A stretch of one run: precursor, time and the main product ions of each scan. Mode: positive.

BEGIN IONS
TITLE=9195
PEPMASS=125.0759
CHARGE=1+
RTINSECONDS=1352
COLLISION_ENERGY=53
56.0498 255
60.0569 702
78.0673 999
84.0446 486
92.0034 352
97.0765 400
END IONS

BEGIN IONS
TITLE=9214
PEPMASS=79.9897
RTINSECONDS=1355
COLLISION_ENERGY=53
67.8328 999
END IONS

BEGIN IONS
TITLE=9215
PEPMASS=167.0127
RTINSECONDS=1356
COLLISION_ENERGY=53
73.9150 94
80.9712 90
84.9598 179
104.0578 320
120.0813 159
121.0844 999
END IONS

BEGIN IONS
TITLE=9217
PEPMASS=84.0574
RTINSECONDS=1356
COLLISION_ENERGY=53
56.0498 999
58.8934 358
END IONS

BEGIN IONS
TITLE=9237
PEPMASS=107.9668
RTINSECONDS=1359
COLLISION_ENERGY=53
62.9999 999
72.0809 665
79.8732 585
84.1183 533
END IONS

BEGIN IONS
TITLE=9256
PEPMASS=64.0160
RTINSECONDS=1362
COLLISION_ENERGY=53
51.3355 535
54.2947 673
54.4164 698
57.8633 606
60.2289 631
62.0025 540
62.3719 561
64.0185 999
END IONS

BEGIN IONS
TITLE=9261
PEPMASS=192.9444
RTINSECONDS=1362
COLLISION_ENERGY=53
50.8808 706
53.2227 731
57.5973 677
61.5889 776
68.1893 743
71.6368 775
74.5678 872
79.2639 782
97.5772 823
134.5491 845
146.3212 999
148.1270 961
187.8097 907
189.9817 870
END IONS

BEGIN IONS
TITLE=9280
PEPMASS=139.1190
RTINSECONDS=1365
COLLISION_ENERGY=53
92.0042 233
92.1104 999
101.1055 163
END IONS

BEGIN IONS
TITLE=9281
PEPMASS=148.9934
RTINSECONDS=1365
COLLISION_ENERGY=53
67.0434 633
73.1891 825
92.0040 999
113.6613 843
END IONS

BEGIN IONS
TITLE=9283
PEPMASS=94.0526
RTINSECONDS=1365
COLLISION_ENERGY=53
51.2136 706
52.0187 995
67.0415 785
86.7100 999
END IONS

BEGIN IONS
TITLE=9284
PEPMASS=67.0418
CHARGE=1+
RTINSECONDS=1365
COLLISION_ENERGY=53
50.5881 787
51.9780 842
55.4795 999
END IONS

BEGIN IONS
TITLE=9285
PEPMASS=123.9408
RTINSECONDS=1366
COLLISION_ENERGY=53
50.0551 174
59.0681 294
77.0912 999
81.0531 274
END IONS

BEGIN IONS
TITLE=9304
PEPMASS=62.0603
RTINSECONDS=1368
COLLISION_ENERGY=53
54.7005 93
56.8470 90
62.0603 999
62.0633 149
END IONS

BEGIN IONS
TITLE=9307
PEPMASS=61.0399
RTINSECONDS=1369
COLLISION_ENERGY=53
50.5976 122
53.2546 138
55.5041 125
61.0399 999
END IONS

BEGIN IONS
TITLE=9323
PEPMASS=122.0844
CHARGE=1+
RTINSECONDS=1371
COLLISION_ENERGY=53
50.1410 207
50.8502 172
51.8710 185
54.0735 196
58.1678 206
66.3199 196
77.0913 999
92.0024 366
115.5039 207
118.6938 226
END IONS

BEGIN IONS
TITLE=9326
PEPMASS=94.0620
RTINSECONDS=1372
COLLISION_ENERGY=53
51.9048 430
52.0185 428
59.9094 493
68.0539 497
92.0034 999
END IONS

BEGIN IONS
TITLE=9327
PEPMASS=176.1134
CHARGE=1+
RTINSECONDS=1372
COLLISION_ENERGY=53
54.2979 87
55.2283 84
61.4927 82
69.2981 101
73.7615 86
89.7113 95
90.4781 94
92.0046 103
111.0813 363
129.1049 999
161.4082 90
END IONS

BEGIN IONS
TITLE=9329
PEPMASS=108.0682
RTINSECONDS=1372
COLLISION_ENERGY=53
62.9999 999
73.1195 296
74.2369 338
77.4713 263
81.6441 280
82.7084 263
85.3172 264
85.9968 330
105.7055 352
END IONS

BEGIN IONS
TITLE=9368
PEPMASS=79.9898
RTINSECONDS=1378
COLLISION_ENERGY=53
50.6089 665
61.7027 793
67.1357 999
69.6050 914
END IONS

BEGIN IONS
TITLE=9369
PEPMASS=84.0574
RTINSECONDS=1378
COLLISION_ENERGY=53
56.0498 999
END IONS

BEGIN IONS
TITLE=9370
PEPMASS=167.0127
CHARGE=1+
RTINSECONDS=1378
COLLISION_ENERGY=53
50.7074 206
51.4015 215
84.9598 285
104.0576 548
120.5262 254
121.0842 999
127.5865 275
END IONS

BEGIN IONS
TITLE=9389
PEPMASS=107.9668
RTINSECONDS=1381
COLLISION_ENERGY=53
62.9999 999
72.0809 520
END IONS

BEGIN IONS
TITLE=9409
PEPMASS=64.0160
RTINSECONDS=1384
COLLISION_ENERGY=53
50.8640 341
62.0856 334
64.0183 999
END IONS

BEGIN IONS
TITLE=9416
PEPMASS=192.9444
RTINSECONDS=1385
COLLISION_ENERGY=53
55.1870 523
65.7173 581
79.6475 829
88.2354 860
99.6962 771
105.9761 662
108.2973 677
139.9287 689
152.0656 999
END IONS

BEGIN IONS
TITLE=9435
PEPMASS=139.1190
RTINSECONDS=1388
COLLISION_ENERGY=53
56.0497 191
92.1104 999
121.0393 216
END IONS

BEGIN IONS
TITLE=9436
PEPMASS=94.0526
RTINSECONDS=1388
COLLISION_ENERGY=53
51.8927 554
52.0185 785
58.7192 628
59.3635 667
61.8356 638
92.0012 999
END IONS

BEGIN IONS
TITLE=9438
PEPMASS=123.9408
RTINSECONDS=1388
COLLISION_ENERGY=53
59.0680 285
62.9571 163
65.0502 143
77.0912 999
81.0531 193
108.0006 171
END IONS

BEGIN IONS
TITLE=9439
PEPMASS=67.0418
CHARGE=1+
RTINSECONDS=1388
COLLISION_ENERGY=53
61.7386 999
END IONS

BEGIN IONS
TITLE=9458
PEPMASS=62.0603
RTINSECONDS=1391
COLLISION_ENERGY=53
55.9308 104
62.0603 999
END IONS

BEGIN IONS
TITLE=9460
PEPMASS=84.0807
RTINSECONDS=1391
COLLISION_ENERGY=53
56.0498 302
84.0809 999
END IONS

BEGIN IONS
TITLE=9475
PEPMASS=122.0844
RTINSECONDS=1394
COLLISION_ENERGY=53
75.0757 999
92.0025 72
95.0494 47
105.0699 471
122.0846 181
END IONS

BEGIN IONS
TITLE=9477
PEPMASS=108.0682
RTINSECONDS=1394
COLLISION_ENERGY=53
51.8986 329
52.0465 369
62.9998 999
END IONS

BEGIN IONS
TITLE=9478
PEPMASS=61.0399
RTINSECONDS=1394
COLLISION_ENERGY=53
61.0289 636
61.0399 964
61.0781 227
61.0818 221
61.0844 999
END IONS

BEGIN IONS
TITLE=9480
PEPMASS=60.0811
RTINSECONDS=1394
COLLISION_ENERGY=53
60.0447 61
60.0560 29
60.0811 999
END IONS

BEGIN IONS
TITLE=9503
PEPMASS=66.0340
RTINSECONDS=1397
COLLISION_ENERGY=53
60.4959 38
66.0341 999
END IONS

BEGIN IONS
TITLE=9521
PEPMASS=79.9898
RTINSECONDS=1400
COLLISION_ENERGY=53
50.7943 917
56.4420 948
63.2310 999
END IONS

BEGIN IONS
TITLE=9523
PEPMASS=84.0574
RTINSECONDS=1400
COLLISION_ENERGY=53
56.0500 999
68.0614 466
73.9432 463
75.9869 640
END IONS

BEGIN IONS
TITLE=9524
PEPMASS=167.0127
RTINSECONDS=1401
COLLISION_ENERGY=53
51.2713 217
52.1290 229
55.1896 181
57.0677 229
60.5186 200
65.2084 212
74.1151 249
74.7272 254
77.1541 235
104.0579 230
105.3190 247
121.0842 999
END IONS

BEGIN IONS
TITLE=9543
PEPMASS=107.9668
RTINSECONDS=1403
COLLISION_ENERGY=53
56.9607 294
63.0000 999
72.0810 318
END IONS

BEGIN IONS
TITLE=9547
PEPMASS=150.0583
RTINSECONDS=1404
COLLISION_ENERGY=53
56.0499 954
59.9725 131
61.0109 999
61.9921 154
93.0576 202
104.0529 410
115.1569 142
121.0644 146
133.0322 343
END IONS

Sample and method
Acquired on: Thermo Q Exactive Orbitrap
Run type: pooled QC
Sample: treatment group: Quality Control; material: Duodenum; sample source: Quality Control
Title: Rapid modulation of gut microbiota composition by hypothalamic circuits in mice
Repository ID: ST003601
